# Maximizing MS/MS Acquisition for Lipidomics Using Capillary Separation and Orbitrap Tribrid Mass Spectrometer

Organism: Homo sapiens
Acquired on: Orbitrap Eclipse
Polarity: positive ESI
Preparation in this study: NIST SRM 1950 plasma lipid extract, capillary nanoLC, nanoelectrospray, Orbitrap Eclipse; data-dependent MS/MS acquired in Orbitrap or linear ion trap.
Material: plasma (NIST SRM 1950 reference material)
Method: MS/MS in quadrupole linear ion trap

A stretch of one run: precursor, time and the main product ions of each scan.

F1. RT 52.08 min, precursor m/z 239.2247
59.008:0.10|60.039:0.06|67.009:0.06|68.950:0.07|73.064:0.56|
81.035:0.08|85.068:0.07|89.042:0.34|91.079:0.64|95.116:0.16|
102.082:0.63|105.039:0.34|109.072:0.07|132.941:0.07|137.011:0.06|
149.061:0.05|163.063:0.12|167.075:0.06|183.002:0.07|192.993:0.05|
210.971:0.06|221.115:1.00

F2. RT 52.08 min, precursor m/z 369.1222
71.099:0.18|72.987:0.38|91.064:1.00|92.025:0.30|101.070:0.27|
129.061:0.66|129.993:0.16|147.003:0.84|148.041:0.35|149.005:0.10|
150.061:0.13|166.938:0.14|167.983:0.12|168.931:0.09|285.038:0.24|
286.015:0.55|300.077:0.10|302.005:0.19|302.948:0.16|304.051:0.37|
356.048:0.35|357.852:0.57

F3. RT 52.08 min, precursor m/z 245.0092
54.986:1.00|56.948:0.27|72.924:0.24|81.073:0.20|84.111:0.67|
97.104:0.19|100.882:0.19|109.048:0.21|111.036:0.29|118.970:0.79|
121.059:0.25|129.040:0.22|142.125:0.19|143.120:0.32|160.956:0.27|
163.092:0.72|170.958:0.26|175.048:0.22|189.176:0.23|203.080:0.39|
217.054:0.34|227.129:0.29

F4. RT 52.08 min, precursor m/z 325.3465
56.911:1.00|69.051:0.24|70.967:0.33|81.030:0.14|83.044:0.53|
85.072:0.32|86.054:0.11|95.083:0.18|97.121:0.16|102.084:0.15|
111.065:0.19|114.900:0.12|138.942:0.12|173.120:0.10|181.035:0.10|
189.933:0.11|195.028:0.11|233.095:0.15|243.015:0.12|282.863:0.11|
283.219:0.11|289.163:0.11

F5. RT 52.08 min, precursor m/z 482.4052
56.989:0.29|59.022:0.13|88.994:1.00|102.085:0.47|111.085:0.14|
133.097:0.39|143.185:0.12|156.886:0.17|177.219:0.17|183.950:0.29|
193.100:0.28|282.851:0.43|283.155:0.96|300.012:0.19|311.077:0.12|
356.708:0.14|357.749:0.15|364.021:0.14|382.886:0.17|398.731:0.33|
422.191:0.25|441.346:0.17

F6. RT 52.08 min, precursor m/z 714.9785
355.776:0.29|383.713:0.48|384.146:0.13|398.710:0.24|399.721:0.13|
424.752:0.24|425.876:1.00|440.799:0.34|467.843:0.80|471.723:0.18|
482.746:0.24|509.900:0.93|513.893:0.30|514.804:0.14|541.765:0.29|
542.112:0.25|562.817:0.19|563.846:0.25|577.976:0.39|578.327:0.15|
590.973:0.16|605.052:0.55

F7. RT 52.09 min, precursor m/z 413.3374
71.058:0.80|74.020:0.27|83.087:0.23|85.075:0.61|87.094:0.36|
88.052:0.46|100.896:0.45|108.954:0.27|111.047:1.00|114.869:0.24|
129.035:0.72|139.062:0.30|146.975:0.44|149.041:0.23|159.051:0.45|
171.084:0.25|301.227:0.23|329.047:0.25|353.169:0.28|355.931:0.31|
357.934:0.84|385.754:0.43

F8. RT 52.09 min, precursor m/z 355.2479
57.026:0.15|66.933:0.03|70.965:0.03|73.004:0.63|75.017:0.03|
83.065:0.04|91.076:0.70|94.922:0.02|135.084:0.02|137.044:0.02|
146.976:0.03|149.029:0.03|151.046:0.03|165.153:0.04|230.974:0.04|
248.888:0.04|249.254:0.10|267.112:0.06|268.919:0.16|277.240:0.03|
284.952:1.00|337.202:0.02

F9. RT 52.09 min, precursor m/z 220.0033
76.992:0.18|77.884:0.16|81.057:0.09|95.079:1.00|96.035:0.81|
105.030:0.24|105.983:0.12|114.907:0.10|132.943:0.29|135.086:0.09|
136.009:0.10|140.932:0.36|142.003:0.34|146.074:0.11|158.888:0.33|
159.833:0.39|163.933:0.12|174.089:0.10|175.097:0.08|177.987:0.72|
189.917:0.18|205.142:0.26

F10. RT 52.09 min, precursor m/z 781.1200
88.081:1.00|101.976:0.12|184.085:0.30|184.977:0.10|326.842:0.06|
356.864:0.08|384.664:0.09|398.718:0.08|467.868:0.18|482.826:0.08|
509.880:0.44|517.432:0.09|525.092:0.22|552.037:0.71|552.493:0.06|
582.897:0.11|583.963:0.20|586.686:0.08|587.780:0.08|598.415:0.10|
650.960:0.09|651.762:0.06

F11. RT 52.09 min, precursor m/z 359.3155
54.957:0.08|56.993:0.12|68.982:0.05|71.058:0.09|72.994:0.06|
81.064:0.05|83.055:0.04|85.081:0.08|90.959:0.06|95.030:0.09|
97.110:0.06|99.057:1.00|100.032:0.50|109.052:0.05|111.153:0.04|
148.957:0.03|177.176:0.07|270.032:0.11|270.339:0.07|289.227:0.03|
325.015:0.03|341.265:0.14

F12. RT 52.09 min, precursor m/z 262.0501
56.941:0.40|69.093:0.25|99.021:0.65|121.033:0.11|130.909:0.13|
133.890:0.16|141.876:0.16|149.025:0.16|150.033:0.27|158.800:0.21|
159.960:0.75|160.884:0.15|171.810:0.20|172.885:0.22|178.021:1.00|
183.934:0.13|186.948:0.12|190.012:0.15|202.083:0.25|209.146:0.11|
216.150:0.16|226.109:0.13

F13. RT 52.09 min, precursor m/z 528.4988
88.021:0.10|100.056:0.03|102.129:1.00|103.101:0.39|104.049:0.15|
183.800:0.04|184.137:0.09|184.965:0.03|285.697:0.03|331.866:0.03|
356.319:0.04|356.739:0.06|357.845:0.03|369.349:0.23|388.813:0.02|
400.428:0.06|400.810:0.05|425.730:0.02|443.275:0.03|475.355:0.05|
495.365:0.04|512.296:0.05

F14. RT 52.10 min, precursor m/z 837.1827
184.154:0.68|185.088:0.67|359.157:0.66|396.230:0.55|398.855:0.35|
425.936:0.43|437.854:0.56|494.792:0.39|509.977:0.89|525.015:0.70|
551.830:1.00|552.277:1.00|555.074:0.57|556.470:0.42|583.978:0.67|
584.486:0.37|598.050:0.40|654.404:0.39|654.760:0.34|667.610:0.92|
753.292:0.34|795.016:0.48

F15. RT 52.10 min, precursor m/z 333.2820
56.918:0.82|69.073:0.25|71.074:0.82|85.097:0.41|95.048:0.29|
97.110:0.76|98.967:0.65|104.886:0.27|118.999:0.35|120.931:0.31|
123.091:0.45|132.996:1.00|135.007:0.32|137.171:0.29|149.034:0.85|
160.985:0.26|162.979:0.45|196.884:0.61|197.229:0.39|260.202:0.25|
291.042:0.87|315.307:0.53

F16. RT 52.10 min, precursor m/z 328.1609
83.076:0.03|87.115:0.04|88.084:0.03|99.026:1.00|149.088:0.02|
156.982:0.02|175.026:0.09|177.139:0.04|221.060:0.05|222.007:0.17|
225.016:0.03|226.027:0.08|239.029:0.07|240.026:0.18|268.786:0.02

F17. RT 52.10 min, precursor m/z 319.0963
74.935:0.09|81.094:0.08|89.048:0.09|93.034:0.05|95.069:0.06|
98.929:1.00|104.978:0.05|113.953:0.06|120.975:0.51|148.873:0.32|
191.970:0.06|192.966:0.05|218.820:0.12|224.995:0.42|241.076:0.09|
255.269:0.05|259.097:0.12|263.131:0.05|276.896:0.05|290.785:0.06|
291.131:0.08|308.988:0.07

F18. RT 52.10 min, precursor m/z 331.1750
56.966:0.14|70.940:0.19|72.906:0.05|85.072:0.04|88.040:0.06|
90.990:0.11|92.082:0.05|95.056:0.08|97.119:0.04|98.911:1.00|
100.956:0.04|109.034:0.08|149.108:0.08|149.990:0.05|160.814:0.03|
165.085:0.04|176.999:0.07|242.038:0.05|261.220:0.06|271.073:0.06|
313.311:0.14|313.865:0.03

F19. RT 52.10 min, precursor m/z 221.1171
73.037:1.00|74.034:0.48|75.042:0.08|87.022:0.05|88.097:0.07|
91.029:0.97|92.089:0.58|124.029:0.03|133.990:0.02|137.962:0.03|
148.036:0.03|150.021:0.03|151.909:0.04|162.036:0.06|179.986:0.05|
194.058:0.04|204.012:0.02|208.104:0.04

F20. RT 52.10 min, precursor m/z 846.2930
72.878:0.17|121.095:0.15|122.969:0.37|148.963:0.48|204.984:0.24|
221.115:0.82|225.009:1.00|239.053:0.89|295.152:0.76|299.089:0.37|
313.204:0.30|369.204:0.20|412.290:0.18|412.961:0.20|539.269:0.32|
547.554:0.33|567.704:0.31|575.514:0.21|596.000:0.23|611.601:0.23|
694.168:0.17|766.338:0.20

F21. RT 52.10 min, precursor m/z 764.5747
70.911:0.02|86.012:0.06|93.122:0.02|102.090:0.39|184.060:1.00|
247.252:0.03|264.119:0.05|338.948:0.03|467.017:0.03|495.700:0.02|
588.408:0.02|625.567:0.07|633.665:0.02|679.512:0.05|679.896:0.03

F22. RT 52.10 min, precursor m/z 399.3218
54.990:0.23|56.976:0.72|71.042:0.52|83.047:0.38|85.086:0.43|
88.107:0.45|98.948:0.07|101.108:0.55|111.008:0.81|120.843:0.05|
129.029:0.74|143.012:0.13|147.048:0.18|199.079:1.00|213.080:0.18|
225.196:0.06|247.133:0.07|255.209:0.10|299.168:0.17|355.755:0.04|
358.050:0.08|371.983:0.18

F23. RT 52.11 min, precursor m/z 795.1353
102.067:1.00|103.077:0.10|183.966:0.10|384.193:0.03|413.804:0.02|
466.985:0.02|467.814:0.06|482.818:0.03|509.844:0.06|510.787:0.03|
524.693:0.03|525.216:0.03|551.933:0.19|552.507:0.04|563.202:0.02|
584.039:0.06|619.504:0.02|716.901:0.02|786.385:0.02

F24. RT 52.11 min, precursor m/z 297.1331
54.958:0.13|56.911:0.19|68.955:0.06|71.007:0.05|73.019:0.16|
73.973:0.03|75.008:0.08|83.014:0.06|91.017:0.18|92.044:0.03|
93.039:0.07|95.043:0.04|96.972:0.05|111.078:0.04|121.134:0.06|
225.073:0.25|226.068:0.12|227.036:1.00|227.784:0.05|228.959:0.16|
281.133:0.09|283.020:0.11

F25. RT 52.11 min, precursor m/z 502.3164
88.083:1.00|89.070:0.03|102.118:0.10|133.065:0.03|175.174:0.02|
264.295:0.04|291.201:0.03|308.308:0.12|419.277:0.02|485.131:0.03

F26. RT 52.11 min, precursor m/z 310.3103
54.903:0.06|56.926:0.49|58.950:0.78|60.002:0.29|67.027:0.06|
68.983:0.17|81.049:0.08|83.049:0.20|88.078:0.09|97.014:0.20|
101.032:1.00|107.052:0.13|114.922:0.06|123.050:0.10|124.010:0.14|
131.077:0.06|139.020:0.07|149.007:0.10|150.983:0.07|170.046:0.06|
249.947:0.06|265.176:0.09

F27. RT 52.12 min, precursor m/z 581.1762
99.137:0.16|102.114:0.23|195.039:0.12|196.970:0.20|337.140:0.13|
353.349:0.26|353.676:0.28|354.091:0.16|381.168:0.14|381.732:1.00|
411.003:0.17|411.887:0.37|412.270:0.27|423.026:0.13|423.946:0.83|
465.796:0.77|507.568:0.13|507.970:0.37|525.937:0.19|532.295:0.13|
549.746:0.13|550.084:0.19

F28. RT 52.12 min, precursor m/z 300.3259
54.993:0.11|56.992:1.00|81.014:0.11|83.019:0.37|84.071:0.14|
85.049:0.28|85.977:0.31|88.940:0.24|95.107:0.15|111.110:0.35|
121.073:0.15|123.100:0.20|124.117:0.12|133.094:0.13|163.030:0.14|
180.129:0.10|239.992:0.41|247.241:0.10|254.136:0.11|258.149:0.12|
282.124:0.66|284.081:0.22

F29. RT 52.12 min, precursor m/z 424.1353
56.907:0.07|59.046:0.04|81.945:0.04|89.020:0.09|99.127:1.00|
102.059:0.13|120.089:0.04|141.967:0.06|183.088:0.06|198.102:0.06|
266.968:0.05|341.356:0.09|347.278:0.04|351.724:0.04|352.187:0.08|
353.230:0.04|353.719:0.71|354.318:0.05|355.869:0.04|380.412:0.05|
396.062:0.08|407.150:0.07

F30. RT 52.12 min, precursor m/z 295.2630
56.995:0.05|73.025:0.23|91.013:0.21|221.085:0.02|225.033:1.00|
227.075:0.16|228.981:0.03

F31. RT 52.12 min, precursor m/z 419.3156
71.031:0.54|71.963:0.10|83.968:0.06|85.050:0.18|85.961:0.05|
88.052:0.07|102.049:0.21|122.966:0.05|133.033:0.07|134.071:0.09|
138.972:0.07|148.970:0.23|150.007:0.22|151.157:0.30|171.168:1.00|
172.186:0.60|202.001:0.06|214.067:0.06|327.130:0.07|329.218:0.06|
385.251:0.08|403.205:0.07

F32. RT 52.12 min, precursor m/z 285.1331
54.970:0.20|56.970:0.70|62.885:0.27|69.074:0.22|71.022:0.34|
83.112:0.22|87.973:0.37|95.031:0.23|99.022:0.61|121.144:0.14|
125.097:0.30|142.156:0.35|143.013:0.18|144.047:0.47|161.005:0.19|
187.156:0.16|224.995:0.16|239.081:0.13|243.054:0.16|266.975:0.16|
269.033:1.00|270.886:0.36

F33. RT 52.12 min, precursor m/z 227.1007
54.958:1.00|57.007:0.03|69.047:0.03|72.954:0.18|83.019:0.47|
100.008:0.04|106.979:0.02|121.143:0.02

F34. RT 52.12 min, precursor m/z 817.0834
120.914:0.07|184.012:1.00|185.059:0.25|285.017:0.07|355.750:0.18|
383.857:0.09|439.703:0.10|441.830:0.08|467.849:0.15|468.398:0.10|
483.346:0.07|483.851:0.10|494.599:0.11|498.861:0.07|509.818:0.12|
524.872:0.23|525.938:0.09|535.594:0.06|551.044:0.07|551.893:0.25|
556.939:0.11|567.530:0.18

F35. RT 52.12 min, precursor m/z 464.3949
73.011:0.18|74.072:0.09|88.043:0.08|90.988:0.10|102.114:0.11|
149.017:0.04|151.027:0.07|167.012:0.09|171.122:0.08|222.958:0.09|
225.096:0.06|341.237:0.06|341.965:0.05|342.940:0.16|358.898:0.19|
360.019:0.08|360.396:0.07|360.967:1.00|429.068:0.07|431.025:0.37|
431.437:0.05|447.181:0.07

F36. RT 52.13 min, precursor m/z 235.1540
56.922:1.00|59.011:0.04|81.079:0.05|85.064:0.03|95.071:0.09|
100.999:0.03|109.140:0.04|118.146:0.06|121.041:0.03|123.119:0.08|
134.949:0.03|137.055:0.03|147.191:0.02|155.892:0.03|159.007:0.03|
160.970:0.03|163.087:0.03|179.119:0.99|189.158:0.03|193.016:0.02|
217.168:0.08|218.976:0.03

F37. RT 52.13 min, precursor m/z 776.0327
356.707:0.21|384.823:0.35|399.828:0.15|426.777:0.51|441.857:0.25|
442.707:0.09|468.822:0.53|472.950:0.09|483.874:0.33|484.885:0.09|
509.946:0.09|510.970:1.00|514.862:0.54|525.997:0.12|526.828:0.16|
542.936:0.61|552.832:0.13|564.752:0.14|578.944:0.42|591.821:0.11|
606.049:0.45|716.027:0.49

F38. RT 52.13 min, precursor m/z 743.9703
356.881:0.11|384.954:0.07|399.811:0.13|400.674:0.06|412.708:0.29|
426.897:0.08|428.044:0.06|441.725:0.10|454.875:0.36|468.911:0.07|
469.963:0.17|483.790:0.12|484.960:0.05|496.878:0.64|511.858:0.74|
525.885:0.14|537.844:0.06|538.904:0.92|539.382:0.06|578.769:0.21|
620.902:1.00|701.860:0.11

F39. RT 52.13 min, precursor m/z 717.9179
384.892:0.23|386.701:0.81|400.896:0.57|428.662:0.48|429.112:0.37|
442.728:0.25|443.680:0.40|470.823:0.72|479.814:0.23|485.030:0.25|
485.936:0.26|495.783:0.46|498.801:0.26|512.937:0.92|516.807:0.47|
523.919:1.00|544.882:0.30|565.772:0.38|566.090:0.29|566.837:0.31|
580.846:0.42|607.940:0.37

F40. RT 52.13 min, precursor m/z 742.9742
184.011:0.15|355.684:0.11|383.771:0.13|399.955:0.07|411.714:0.56|
426.713:0.13|427.506:0.09|440.790:0.07|453.832:0.38|467.907:0.08|
468.823:0.36|495.955:0.39|509.855:0.08|510.752:0.87|513.812:0.07|
524.745:0.18|537.130:0.08|537.885:0.99|618.884:0.07|619.947:1.00|
700.935:0.08|742.973:0.46

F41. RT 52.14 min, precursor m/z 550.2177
149.035:0.04|221.059:0.05|222.085:0.08|223.065:0.06|224.123:0.06|
225.037:0.04|226.042:0.04|227.097:0.04|239.111:0.06|240.148:0.05|
241.109:0.13|242.083:0.04|296.070:0.04|297.033:0.04|300.065:0.05|
357.015:0.19|372.113:0.05|383.744:0.05|384.777:1.00|426.854:0.69|
468.899:0.39|510.890:0.18

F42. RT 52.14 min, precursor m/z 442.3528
58.906:0.18|59.988:0.05|83.061:0.03|88.105:1.00|98.970:0.45|
99.890:0.14|117.076:0.05|123.060:0.05|142.040:0.05|156.114:0.05|
158.937:0.04|161.168:0.03|175.132:0.05|185.135:0.06|196.125:0.03|
250.973:0.03|353.072:0.28|356.692:0.07|372.791:0.04|400.899:0.05|
407.445:0.03|412.774:0.03

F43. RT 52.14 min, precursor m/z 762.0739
88.122:0.45|184.021:1.00|227.116:0.07|233.079:0.09|299.176:0.12|
300.146:0.11|300.968:0.09|302.089:0.10|357.038:0.11|368.108:0.14|
401.261:0.12|412.324:0.06|475.995:0.06|476.783:0.07|482.485:0.12|
504.986:0.06|509.587:0.10|553.947:0.10|565.130:0.08|618.628:0.09|
620.681:0.11|663.355:0.06

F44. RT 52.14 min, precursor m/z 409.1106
82.971:0.23|95.016:0.16|101.021:0.44|111.090:0.20|112.975:0.18|
114.141:0.24|123.140:0.16|152.843:0.18|197.240:0.18|228.743:0.84|
229.114:0.71|248.083:0.17|270.994:1.00|330.862:0.22|335.035:0.23|
352.810:0.92|355.065:0.22|356.725:0.53|363.144:0.23|382.654:0.31|
382.992:0.28|391.036:0.32

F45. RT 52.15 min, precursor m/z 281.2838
57.003:0.46|59.004:0.08|68.945:0.19|73.021:0.57|81.112:0.20|
83.115:0.10|84.959:0.09|90.919:0.32|95.010:0.30|97.099:0.25|
105.050:0.10|109.092:0.21|113.037:0.10|131.159:0.11|149.092:0.18|
150.046:0.11|151.012:0.23|162.884:0.09|221.029:0.21|239.111:0.14|
264.936:0.61|266.948:1.00

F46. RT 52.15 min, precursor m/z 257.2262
54.974:0.48|56.985:1.00|66.931:0.19|68.952:0.39|81.035:0.29|
85.020:0.23|89.059:0.22|95.082:0.35|109.096:0.21|120.996:0.33|
133.016:0.26|140.919:0.31|142.127:0.30|142.931:0.23|148.972:0.19|
159.081:0.26|182.955:0.53|196.953:0.32|201.216:0.26|215.142:0.20|
228.891:0.23|239.176:0.23

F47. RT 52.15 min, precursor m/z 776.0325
401.861:0.18|426.919:0.40|427.731:0.35|443.005:0.21|468.795:0.21|
469.927:0.58|482.846:0.31|483.850:0.27|484.667:0.33|512.083:1.00|
514.816:0.20|515.917:0.66|516.816:0.27|527.757:0.25|542.920:0.31|
543.652:0.46|544.045:0.18|553.924:0.20|579.861:0.49|593.031:0.27|
607.151:0.19|717.003:0.52

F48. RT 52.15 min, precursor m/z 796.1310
102.065:1.00|184.064:0.09|384.800:0.03|426.856:0.04|468.783:0.02|
510.945:0.10|525.839:0.02|552.935:0.16|553.408:0.02|557.803:0.04|
584.865:0.09|585.242:0.03|601.946:0.02

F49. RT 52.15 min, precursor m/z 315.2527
54.953:0.50|57.064:0.46|69.041:0.25|71.063:0.30|81.081:0.38|
82.060:0.11|88.039:0.11|91.091:0.62|92.047:0.36|93.043:0.21|
96.966:0.16|111.153:0.12|121.121:0.35|139.022:0.77|149.075:0.48|
149.946:0.12|150.888:0.18|185.121:0.27|203.110:1.00|225.093:0.25|
226.186:0.54|226.934:0.22

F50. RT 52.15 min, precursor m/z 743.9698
184.083:0.35|234.746:0.12|384.746:0.13|385.831:0.22|400.762:0.13|
413.793:0.54|428.774:0.27|442.685:0.19|455.989:0.39|469.823:0.15|
470.914:0.17|484.715:0.13|497.859:0.84|511.899:0.33|512.821:0.70|
525.760:0.13|526.900:0.21|538.884:0.15|539.867:1.00|620.889:0.17|
621.887:1.00|622.331:0.13

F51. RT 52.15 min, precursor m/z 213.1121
54.956:0.48|56.955:0.61|69.016:1.00|71.009:0.20|83.028:0.25|
93.123:0.14|95.115:0.29|97.098:0.26|99.035:0.50|107.104:0.16|
111.037:0.28|119.102:0.14|125.046:0.17|125.980:0.39|135.028:0.17|
139.075:0.15|141.068:0.22|153.049:0.24|157.034:0.24|166.973:0.18|
170.917:0.28|185.121:0.17

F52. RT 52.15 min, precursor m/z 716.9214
356.686:0.28|384.763:0.21|385.780:0.60|400.682:0.39|427.948:0.80|
468.927:0.22|469.851:0.60|484.845:0.39|494.772:0.46|496.721:0.29|
511.810:1.00|512.398:0.29|515.680:0.32|516.120:0.40|522.895:0.57|
535.827:0.23|537.831:0.25|543.692:0.35|544.026:0.26|579.873:0.74|
592.976:0.28|606.969:0.50

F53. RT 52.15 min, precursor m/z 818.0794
184.015:1.00|299.078:0.20|356.817:0.37|385.172:0.42|429.066:0.12|
441.809:0.18|461.672:0.17|470.672:0.12|475.815:0.15|483.680:0.17|
496.069:0.14|510.959:0.24|523.148:0.12|523.628:0.31|526.207:0.13|
537.802:0.22|538.142:0.11|552.832:0.52|553.212:0.27|557.875:0.18|
668.120:0.12|691.902:0.14

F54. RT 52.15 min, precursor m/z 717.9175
88.110:0.61|184.095:1.00|356.987:0.36|427.824:0.35|429.127:0.41|
429.842:0.93|469.020:0.39|472.070:0.34|483.244:0.39|497.043:0.57|
512.864:0.78|513.763:0.53|522.778:0.40|524.939:0.60|538.911:0.42|
539.848:0.45|566.721:0.87|567.084:0.33|567.948:0.48|609.197:0.62|
659.057:0.59|701.426:0.38

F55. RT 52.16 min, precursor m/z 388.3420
70.976:0.14|88.045:0.07|90.962:0.07|101.112:0.13|111.040:0.05|
129.020:0.57|133.092:0.04|147.025:1.00|150.961:0.04|166.996:0.03|
221.991:0.04|223.140:0.04|225.147:0.04|226.068:0.05|226.919:0.06|
228.010:0.05|240.943:0.05|284.982:0.05|298.093:0.04|298.954:0.03|
355.049:0.10|388.346:0.11

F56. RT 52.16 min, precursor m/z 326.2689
56.939:0.05|59.034:0.49|62.043:0.04|71.017:0.17|85.023:0.06|
88.008:0.09|88.909:0.13|117.098:0.05|121.023:0.14|142.038:0.06|
165.006:0.10|168.165:0.03|183.193:0.08|209.876:0.03|221.097:0.04|
241.968:1.00|242.295:0.60|253.011:0.03|256.260:0.03|266.105:0.06|
283.957:0.05|284.277:0.05

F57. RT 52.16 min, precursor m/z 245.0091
54.987:0.71|72.986:0.22|83.114:1.00|111.963:0.02|144.015:0.02|
159.977:0.04|169.847:0.02|198.090:0.03|215.975:0.02|226.169:0.03

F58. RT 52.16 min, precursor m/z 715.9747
384.657:0.23|386.891:0.71|400.789:0.68|401.884:0.34|428.804:0.97|
442.730:0.51|443.957:0.30|470.837:0.64|484.772:0.40|485.656:0.29|
495.742:0.74|498.749:0.43|511.847:0.22|512.953:1.00|516.808:0.35|
523.760:0.92|524.236:0.29|537.838:0.34|544.871:0.35|565.800:0.69|
580.979:0.68|608.015:0.39

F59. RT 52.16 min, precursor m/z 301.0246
54.896:0.39|57.078:0.39|83.056:0.25|88.005:0.20|99.056:0.54|
111.090:0.32|113.117:0.43|141.984:0.22|160.982:0.21|182.841:0.21|
201.062:0.25|210.955:0.86|212.894:0.22|218.747:0.27|219.233:0.24|
226.845:0.19|229.059:0.20|244.969:0.21|255.056:1.00|256.901:0.22|
283.206:0.53|284.939:0.21

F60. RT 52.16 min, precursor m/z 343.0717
83.090:0.10|91.033:1.00|93.030:0.32|95.015:0.12|99.033:0.45|
100.901:0.16|101.906:0.16|104.910:0.45|114.952:0.10|123.103:0.12|
162.999:0.76|210.993:0.18|229.073:0.13|254.804:0.21|255.162:0.24|
256.823:0.10|268.807:0.10|282.926:0.13|283.269:0.14|295.262:0.13|
301.239:0.21|326.934:0.48

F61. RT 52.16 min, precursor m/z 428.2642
57.009:0.13|57.994:0.02|71.033:0.15|72.091:0.04|88.043:0.03|
97.063:0.02|102.034:0.04|111.146:0.02|120.993:0.09|122.113:0.06|
139.095:0.28|140.121:0.15|185.088:0.22|186.107:0.14|203.047:1.00|
204.106:0.53|428.266:0.05

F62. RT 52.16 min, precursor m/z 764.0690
102.111:1.00|103.094:0.13|129.152:0.04|208.056:0.05|239.800:0.05|
356.936:0.08|384.824:0.06|385.471:0.08|395.795:0.05|412.981:0.05|
441.748:0.04|454.484:0.04|526.866:0.07|528.734:0.04|621.547:0.06|
622.159:0.06|624.727:0.07|627.506:0.04|635.007:0.05|702.356:0.04|
722.527:0.06|747.022:0.07

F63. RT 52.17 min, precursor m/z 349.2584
56.913:0.28|58.895:0.13|72.965:0.05|80.975:0.05|85.031:0.05|
95.031:0.05|99.058:0.15|102.131:1.00|112.995:0.03|119.063:0.05|
137.056:0.03|147.054:0.78|149.071:0.10|157.076:0.05|160.952:0.03|
199.768:0.04|228.932:0.20|259.248:0.04|271.106:0.03|289.019:0.05|
331.158:0.07|331.905:0.04
